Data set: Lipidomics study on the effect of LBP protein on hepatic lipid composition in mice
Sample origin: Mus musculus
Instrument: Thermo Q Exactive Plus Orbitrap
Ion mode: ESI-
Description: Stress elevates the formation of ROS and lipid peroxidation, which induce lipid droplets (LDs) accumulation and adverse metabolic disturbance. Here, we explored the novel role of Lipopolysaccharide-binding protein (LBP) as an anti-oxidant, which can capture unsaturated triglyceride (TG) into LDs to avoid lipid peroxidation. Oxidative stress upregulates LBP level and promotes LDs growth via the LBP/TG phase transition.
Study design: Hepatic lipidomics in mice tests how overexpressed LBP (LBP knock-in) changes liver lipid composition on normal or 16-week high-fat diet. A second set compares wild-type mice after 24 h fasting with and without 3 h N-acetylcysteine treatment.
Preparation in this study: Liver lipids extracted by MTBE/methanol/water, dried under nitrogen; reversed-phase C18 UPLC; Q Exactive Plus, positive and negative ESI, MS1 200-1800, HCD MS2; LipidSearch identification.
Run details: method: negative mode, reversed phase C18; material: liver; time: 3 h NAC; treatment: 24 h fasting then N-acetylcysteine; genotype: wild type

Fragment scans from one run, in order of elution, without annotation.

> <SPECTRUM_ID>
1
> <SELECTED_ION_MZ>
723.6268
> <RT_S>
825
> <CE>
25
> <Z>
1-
mz;rel_int
154.835;31
158.936;38
165.916;29
271.275;31
283.264;71
301.218;100

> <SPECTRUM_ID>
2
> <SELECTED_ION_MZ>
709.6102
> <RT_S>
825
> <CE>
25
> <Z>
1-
mz;rel_int
120.956;37
265.999;38
286.948;37
292.997;41
301.231;98
358.368;37
360.125;42
663.643;100

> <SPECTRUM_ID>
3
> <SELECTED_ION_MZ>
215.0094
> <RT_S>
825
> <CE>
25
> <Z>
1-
mz;rel_int
214.960;1
215.009;100
215.048;1
215.058;1
215.128;1

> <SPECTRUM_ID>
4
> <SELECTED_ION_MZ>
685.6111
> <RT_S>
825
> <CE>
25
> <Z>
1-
mz;rel_int
173.827;48
301.209;100
301.242;49
337.023;43
449.421;48

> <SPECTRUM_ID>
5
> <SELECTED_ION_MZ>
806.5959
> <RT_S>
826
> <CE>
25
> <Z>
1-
mz;rel_int
112.985;32
115.920;100
158.975;76
228.116;15
228.138;14
255.234;27
301.208;10
627.531;10
628.527;12
746.571;15

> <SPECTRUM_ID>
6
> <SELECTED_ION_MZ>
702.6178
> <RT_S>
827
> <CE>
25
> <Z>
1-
mz;rel_int
80.915;37
105.847;30
135.177;31
301.205;79
420.113;30
479.883;31
521.958;32
634.699;32
666.642;39
702.621;100

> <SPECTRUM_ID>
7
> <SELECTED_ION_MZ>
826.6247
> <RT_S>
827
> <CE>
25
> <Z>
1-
mz;rel_int
99.925;4
100.933;10
115.920;100
158.975;74
255.233;10
279.232;7
301.209;5
303.232;28
758.610;4
766.543;14

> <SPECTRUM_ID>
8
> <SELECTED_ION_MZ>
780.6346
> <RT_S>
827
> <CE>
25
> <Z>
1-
mz;rel_int
112.985;100
115.920;9
158.975;8
301.215;5
442.937;2
684.929;2

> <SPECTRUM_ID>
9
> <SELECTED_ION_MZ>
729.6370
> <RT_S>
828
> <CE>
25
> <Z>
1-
mz;rel_int
75.894;47
108.875;46
222.251;47
301.203;100
301.243;99
592.416;59

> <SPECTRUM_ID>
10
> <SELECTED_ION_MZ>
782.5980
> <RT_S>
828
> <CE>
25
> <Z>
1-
mz;rel_int
76.894;13
112.984;74
113.988;14
115.920;100
158.975;96
167.843;12
228.909;22
301.230;15
408.096;12
489.375;12

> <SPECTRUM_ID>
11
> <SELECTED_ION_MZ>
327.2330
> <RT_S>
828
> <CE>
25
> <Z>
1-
mz;rel_int
75.007;26
164.048;22
168.054;25
283.243;52
301.208;41
327.228;100

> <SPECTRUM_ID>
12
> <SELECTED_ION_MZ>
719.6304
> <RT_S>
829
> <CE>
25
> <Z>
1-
mz;rel_int
80.915;10
82.953;11
83.024;33
84.008;100
110.946;12
634.613;47

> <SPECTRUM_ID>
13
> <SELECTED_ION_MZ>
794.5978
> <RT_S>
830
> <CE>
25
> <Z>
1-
mz;rel_int
99.925;3
100.932;8
115.920;100
116.928;2
132.923;1
158.975;75

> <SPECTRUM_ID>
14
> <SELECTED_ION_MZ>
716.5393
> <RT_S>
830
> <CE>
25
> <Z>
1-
mz;rel_int
76.102;2
78.918;11
80.916;100
136.065;2
170.077;1
281.247;2
301.208;4
716.534;3

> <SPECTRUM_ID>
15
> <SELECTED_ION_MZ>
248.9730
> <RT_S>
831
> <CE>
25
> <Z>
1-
mz;rel_int
112.985;6
248.973;100

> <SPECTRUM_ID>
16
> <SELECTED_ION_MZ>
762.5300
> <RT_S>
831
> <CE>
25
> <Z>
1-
mz;rel_int
112.985;4
126.904;100
126.935;2
144.909;2
255.232;8
283.243;3
301.201;3
301.237;3
327.233;9
594.558;2

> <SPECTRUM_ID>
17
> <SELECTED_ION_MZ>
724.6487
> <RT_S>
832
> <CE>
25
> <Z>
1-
mz;rel_int
84.044;4
87.008;7
88.003;7
89.023;100
112.985;6
248.960;8
296.259;4
301.226;10
326.269;29
678.636;7

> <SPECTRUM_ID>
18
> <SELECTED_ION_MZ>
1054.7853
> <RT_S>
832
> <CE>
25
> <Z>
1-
mz;rel_int
112.985;10
173.951;9
281.249;18
283.265;32
296.686;12
301.229;26
327.233;66
513.045;10
744.551;9
1054.791;100

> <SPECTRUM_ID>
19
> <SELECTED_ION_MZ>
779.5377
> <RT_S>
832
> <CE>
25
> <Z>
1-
mz;rel_int
103.920;64
255.233;38
495.304;53
687.533;37
719.535;80
733.531;100
761.493;40

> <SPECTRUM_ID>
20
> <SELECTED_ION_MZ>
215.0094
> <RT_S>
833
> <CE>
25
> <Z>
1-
mz;rel_int
214.960;1
215.009;100
215.048;1
215.059;1
215.128;1

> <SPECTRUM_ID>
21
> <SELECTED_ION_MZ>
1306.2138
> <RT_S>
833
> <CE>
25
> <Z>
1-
mz;rel_int
202.802;29
215.153;30
301.198;60
301.241;100
670.581;36

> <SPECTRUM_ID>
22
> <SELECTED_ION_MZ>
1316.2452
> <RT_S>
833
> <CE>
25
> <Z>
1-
mz;rel_int
144.899;24
301.225;100
634.615;32
635.630;27
696.006;32
887.054;26

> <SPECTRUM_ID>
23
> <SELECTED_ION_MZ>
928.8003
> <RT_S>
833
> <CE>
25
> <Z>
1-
mz;rel_int
92.899;12
102.956;13
110.948;11
112.984;19
221.154;57
236.104;75
275.340;15
279.232;13
293.176;100
301.207;28

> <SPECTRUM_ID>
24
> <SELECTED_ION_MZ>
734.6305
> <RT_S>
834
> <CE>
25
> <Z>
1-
mz;rel_int
99.008;100
112.984;37
115.919;30
217.163;17
228.050;27
228.072;31
478.301;18
549.837;18
609.714;19
688.608;58

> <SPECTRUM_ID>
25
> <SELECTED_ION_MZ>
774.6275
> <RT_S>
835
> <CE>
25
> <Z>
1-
mz;rel_int
96.959;23
112.985;68
126.903;13
139.006;100
144.906;17
198.960;12
209.203;15
231.076;12
301.218;50
327.232;19

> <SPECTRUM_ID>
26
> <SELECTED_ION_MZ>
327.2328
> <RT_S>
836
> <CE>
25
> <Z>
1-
mz;rel_int
75.007;32
144.908;23
223.958;21
283.243;54
301.229;72
327.228;100

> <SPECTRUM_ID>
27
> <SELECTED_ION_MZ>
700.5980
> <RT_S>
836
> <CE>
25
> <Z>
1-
mz;rel_int
103.092;42
179.984;37
301.210;100
301.245;55
310.997;40
664.629;73

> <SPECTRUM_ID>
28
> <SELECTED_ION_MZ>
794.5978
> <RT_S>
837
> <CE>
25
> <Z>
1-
mz;rel_int
99.925;3
100.933;9
115.920;100
116.928;2
132.922;1
158.975;80
168.039;1
301.209;2
303.232;1

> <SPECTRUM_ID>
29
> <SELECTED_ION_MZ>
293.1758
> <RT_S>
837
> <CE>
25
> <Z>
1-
mz;rel_int
168.052;2
193.159;10
220.146;17
221.154;65
230.237;1
236.077;3
236.105;100
248.149;1
249.186;7
293.177;50

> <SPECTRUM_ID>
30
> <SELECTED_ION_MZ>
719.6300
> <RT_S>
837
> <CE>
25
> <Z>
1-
mz;rel_int
84.008;100
84.911;23
125.932;22
146.977;24
297.960;23
301.213;53
497.474;27
634.617;45

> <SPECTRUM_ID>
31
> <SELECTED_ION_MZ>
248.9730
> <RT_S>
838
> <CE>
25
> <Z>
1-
mz;rel_int
112.985;7
154.973;3
248.973;100

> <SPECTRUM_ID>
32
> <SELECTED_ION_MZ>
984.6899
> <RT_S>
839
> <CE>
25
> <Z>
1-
mz;rel_int
112.985;100
144.904;3
301.218;11
431.830;3
503.019;3
816.214;4

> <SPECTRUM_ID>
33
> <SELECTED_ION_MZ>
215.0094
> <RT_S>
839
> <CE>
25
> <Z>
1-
mz;rel_int
214.960;1
214.970;1
215.009;100
215.048;1
215.057;1
215.127;1

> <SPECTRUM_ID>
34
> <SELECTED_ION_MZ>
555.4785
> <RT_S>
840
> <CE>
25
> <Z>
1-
mz;rel_int
138.865;1
144.913;1
168.060;1
181.206;1
301.215;3
333.414;1
441.447;1
555.478;100

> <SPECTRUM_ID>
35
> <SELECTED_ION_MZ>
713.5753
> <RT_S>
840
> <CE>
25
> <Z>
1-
mz;rel_int
159.927;8
179.071;8
283.264;100
301.220;25
487.354;9
510.105;7
584.133;7
667.645;30

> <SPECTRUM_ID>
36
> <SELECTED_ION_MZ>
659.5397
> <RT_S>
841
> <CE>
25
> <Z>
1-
mz;rel_int
107.127;48
110.942;54
144.903;45
214.750;41
301.209;100
301.242;47
481.303;61
528.637;43

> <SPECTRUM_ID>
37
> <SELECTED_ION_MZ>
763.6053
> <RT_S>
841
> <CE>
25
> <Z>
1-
mz;rel_int
126.905;2
190.896;2
255.231;3
301.233;5
327.232;2
328.236;4
483.548;2
627.521;4
717.570;3
763.604;100

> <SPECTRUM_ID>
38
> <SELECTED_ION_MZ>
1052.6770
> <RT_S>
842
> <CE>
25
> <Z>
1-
mz;rel_int
97.003;4
112.985;100
180.972;9
301.225;13
508.869;4
541.757;5

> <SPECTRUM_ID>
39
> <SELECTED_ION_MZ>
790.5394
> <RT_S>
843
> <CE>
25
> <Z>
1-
mz;rel_int
283.269;63
301.234;26
327.232;100
480.308;16
790.544;67

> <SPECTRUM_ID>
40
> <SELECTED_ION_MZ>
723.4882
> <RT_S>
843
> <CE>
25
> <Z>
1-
mz;rel_int
95.864;9
99.925;11
115.920;40
117.974;8
283.263;31
383.189;100
413.187;9
439.217;29
690.396;9
723.487;32

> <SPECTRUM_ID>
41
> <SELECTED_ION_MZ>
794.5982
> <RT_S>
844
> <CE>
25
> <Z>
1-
mz;rel_int
80.031;11
110.946;15
115.920;100
129.022;11
158.975;84
168.059;12
197.232;11
245.965;12
301.214;37
337.767;12

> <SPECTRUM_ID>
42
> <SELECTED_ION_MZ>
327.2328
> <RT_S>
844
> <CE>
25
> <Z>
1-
mz;rel_int
75.007;50
99.046;38
110.950;41
128.974;37
276.725;34
283.243;97
301.236;100

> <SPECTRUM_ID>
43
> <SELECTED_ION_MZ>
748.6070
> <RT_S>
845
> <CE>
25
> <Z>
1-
mz;rel_int
112.985;100
113.908;8
688.548;9

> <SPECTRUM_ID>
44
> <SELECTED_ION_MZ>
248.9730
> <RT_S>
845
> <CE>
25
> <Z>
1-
mz;rel_int
112.985;7
154.973;3
248.973;100

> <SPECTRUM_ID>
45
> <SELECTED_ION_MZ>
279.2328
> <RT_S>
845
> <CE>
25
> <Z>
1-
mz;rel_int
276.029;3
279.233;100

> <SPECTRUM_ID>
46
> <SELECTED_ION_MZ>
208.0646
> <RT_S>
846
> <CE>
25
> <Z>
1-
mz;rel_int
163.986;3
164.071;2
164.108;4
208.064;100

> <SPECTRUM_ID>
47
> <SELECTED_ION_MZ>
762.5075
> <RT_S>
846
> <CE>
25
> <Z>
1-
mz;rel_int
112.985;32
126.904;28
255.233;94
283.242;42
301.206;32
301.239;36
327.232;100
452.280;26
689.832;20
762.514;64

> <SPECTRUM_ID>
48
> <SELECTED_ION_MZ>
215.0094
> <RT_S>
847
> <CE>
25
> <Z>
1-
mz;rel_int
214.961;1
214.971;1
215.009;100
215.048;1
215.058;1
215.128;1

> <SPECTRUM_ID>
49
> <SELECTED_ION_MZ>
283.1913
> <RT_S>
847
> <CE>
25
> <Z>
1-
mz;rel_int
110.949;40
215.010;42
221.192;55
239.202;59
265.181;100

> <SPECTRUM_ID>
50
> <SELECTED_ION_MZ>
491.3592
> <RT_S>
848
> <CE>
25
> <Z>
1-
mz;rel_int
231.290;100
290.185;97
308.191;90
311.780;93
343.666;87

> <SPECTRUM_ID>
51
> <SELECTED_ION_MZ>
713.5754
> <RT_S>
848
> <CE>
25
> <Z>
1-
mz;rel_int
125.056;34
269.852;45
283.264;100
284.933;36
288.133;40
301.240;78
667.634;57

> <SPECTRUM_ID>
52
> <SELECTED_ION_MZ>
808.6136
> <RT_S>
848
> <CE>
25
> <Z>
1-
mz;rel_int
100.932;10
110.939;8
112.984;12
115.920;100
158.974;84
301.205;13
323.288;7
362.685;6
486.916;8
608.091;6

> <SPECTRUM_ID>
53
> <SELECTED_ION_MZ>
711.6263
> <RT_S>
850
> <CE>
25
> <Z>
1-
mz;rel_int
91.039;53
153.030;55
206.993;53
229.140;80
301.204;63
322.197;59
382.299;58
665.630;100

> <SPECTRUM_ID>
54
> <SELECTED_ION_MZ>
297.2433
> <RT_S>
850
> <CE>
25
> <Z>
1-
mz;rel_int
253.217;3
297.243;100

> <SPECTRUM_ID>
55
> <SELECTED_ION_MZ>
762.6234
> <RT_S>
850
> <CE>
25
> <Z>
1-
mz;rel_int
112.984;100
127.907;1
193.858;1
255.232;6
283.242;4
301.206;4
327.235;8
452.274;2

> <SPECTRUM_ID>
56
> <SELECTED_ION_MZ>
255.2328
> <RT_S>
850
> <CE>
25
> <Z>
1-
mz;rel_int
186.928;9
255.232;100

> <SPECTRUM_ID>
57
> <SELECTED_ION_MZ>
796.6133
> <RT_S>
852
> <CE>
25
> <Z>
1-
mz;rel_int
99.925;7
100.933;8
110.951;4
115.920;100
158.974;79
206.843;4
229.130;5
301.216;12
351.943;5

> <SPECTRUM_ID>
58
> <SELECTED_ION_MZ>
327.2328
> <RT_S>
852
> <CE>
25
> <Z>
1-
mz;rel_int
75.008;41
91.940;33
110.938;43
283.242;100
301.209;84

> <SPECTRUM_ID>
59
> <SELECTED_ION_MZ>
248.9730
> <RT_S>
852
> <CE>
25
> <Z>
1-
mz;rel_int
112.985;5
154.973;1
248.973;100

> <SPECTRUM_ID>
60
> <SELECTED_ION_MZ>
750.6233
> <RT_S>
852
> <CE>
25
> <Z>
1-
mz;rel_int
79.973;3
112.985;100
229.791;5
280.342;3
301.223;4
372.758;3
643.000;3
